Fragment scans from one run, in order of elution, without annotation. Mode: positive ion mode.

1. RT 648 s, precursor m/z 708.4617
(133.086 | 7)  (166.090 | 5)  (177.113 | 5)  (188.104 | 5)  (708.464 | 100)

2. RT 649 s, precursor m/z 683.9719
(133.087 | 59)  (144.077 | 100)  (166.087 | 34)  (177.115 | 86)  (221.140 | 51)  (333.186 | 24)  (465.260 | 24)

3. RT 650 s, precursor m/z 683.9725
(133.087 | 100)  (144.076 | 67)  (166.089 | 38)  (177.111 | 89)  (188.101 | 56)  (221.134 | 51)  (232.127 | 39)  (333.189 | 55)  (377.213 | 38)

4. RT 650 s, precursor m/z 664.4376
(421.240 | 5)  (664.438 | 100)

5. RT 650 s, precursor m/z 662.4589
(133.089 | 83)  (144.078 | 83)  (166.090 | 46)  (177.112 | 100)  (377.214 | 41)

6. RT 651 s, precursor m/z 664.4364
(133.086 | 4)  (144.077 | 8)  (166.089 | 5)  (177.110 | 4)  (210.118 | 3)  (232.132 | 4)  (333.190 | 3)  (377.223 | 4)  (657.362 | 3)  (664.436 | 100)

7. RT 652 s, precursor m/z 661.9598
(133.089 | 73)  (144.077 | 100)  (166.091 | 34)  (177.113 | 96)  (188.105 | 30)  (333.187 | 28)  (659.467 | 80)

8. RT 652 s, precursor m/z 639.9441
(133.086 | 100)  (144.076 | 39)  (166.092 | 59)  (177.114 | 50)  (188.102 | 31)  (221.136 | 34)  (333.186 | 35)  (377.221 | 37)  (421.241 | 28)  (499.369 | 25)

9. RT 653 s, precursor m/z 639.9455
(133.087 | 83)  (144.078 | 54)  (166.089 | 67)  (177.112 | 48)  (188.102 | 100)  (221.137 | 57)  (232.141 | 26)  (333.191 | 40)  (377.212 | 48)  (421.238 | 49)

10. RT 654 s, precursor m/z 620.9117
(133.087 | 8)  (166.091 | 6)  (177.110 | 10)  (188.106 | 6)  (333.184 | 4)  (377.214 | 5)  (421.232 | 4)  (613.341 | 5)  (620.913 | 100)

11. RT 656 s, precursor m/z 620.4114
(144.077 | 8)  (166.095 | 3)  (177.113 | 3)  (377.218 | 4)  (620.410 | 100)

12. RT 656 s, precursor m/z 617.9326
(133.087 | 100)  (144.076 | 42)  (166.091 | 40)  (177.113 | 48)  (615.439 | 66)

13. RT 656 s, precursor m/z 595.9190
(133.085 | 55)  (177.115 | 68)  (377.216 | 62)  (421.239 | 100)

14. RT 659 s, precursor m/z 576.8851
(133.088 | 9)  (166.091 | 11)  (576.890 | 100)

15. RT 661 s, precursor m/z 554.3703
(133.086 | 6)  (177.112 | 9)  (421.230 | 11)  (554.369 | 100)

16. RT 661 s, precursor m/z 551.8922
(133.087 | 80)  (144.078 | 72)  (166.090 | 100)  (188.100 | 57)  (333.188 | 39)  (525.289 | 36)

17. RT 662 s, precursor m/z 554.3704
(133.085 | 6)  (144.075 | 12)  (166.091 | 7)  (188.100 | 6)  (333.182 | 5)  (377.218 | 6)  (481.256 | 5)  (554.371 | 100)

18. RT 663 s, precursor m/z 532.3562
(133.088 | 4)  (144.078 | 5)  (166.090 | 4)  (177.109 | 7)  (532.356 | 100)

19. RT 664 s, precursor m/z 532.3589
(144.078 | 4)  (177.113 | 4)  (377.216 | 5)  (421.240 | 5)  (525.291 | 5)  (532.358 | 100)

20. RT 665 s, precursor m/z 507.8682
(133.086 | 100)  (144.074 | 58)  (177.111 | 55)  (221.137 | 46)  (333.192 | 46)  (437.249 | 48)

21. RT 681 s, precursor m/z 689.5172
(689.518 | 100)

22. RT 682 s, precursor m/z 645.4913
(643.487 | 1)  (645.491 | 100)

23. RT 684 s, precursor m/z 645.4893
(643.470 | 10)  (645.490 | 100)

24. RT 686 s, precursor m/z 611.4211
(611.423 | 100)

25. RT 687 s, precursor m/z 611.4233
(173.152 | 5)  (429.278 | 5)  (611.421 | 100)

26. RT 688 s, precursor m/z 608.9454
(173.156 | 100)

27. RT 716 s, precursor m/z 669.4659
(115.113 | 4)  (173.154 | 6)  (231.194 | 8)  (311.218 | 5)  (669.465 | 100)

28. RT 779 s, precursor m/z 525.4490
(523.430 | 27)  (525.449 | 100)

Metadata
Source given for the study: Homo sapiens
MS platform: maXis
Preparation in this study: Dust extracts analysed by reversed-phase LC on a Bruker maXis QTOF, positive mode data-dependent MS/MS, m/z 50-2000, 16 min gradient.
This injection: health: no asthma; material: child mattress dust
Data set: Mattress Dust
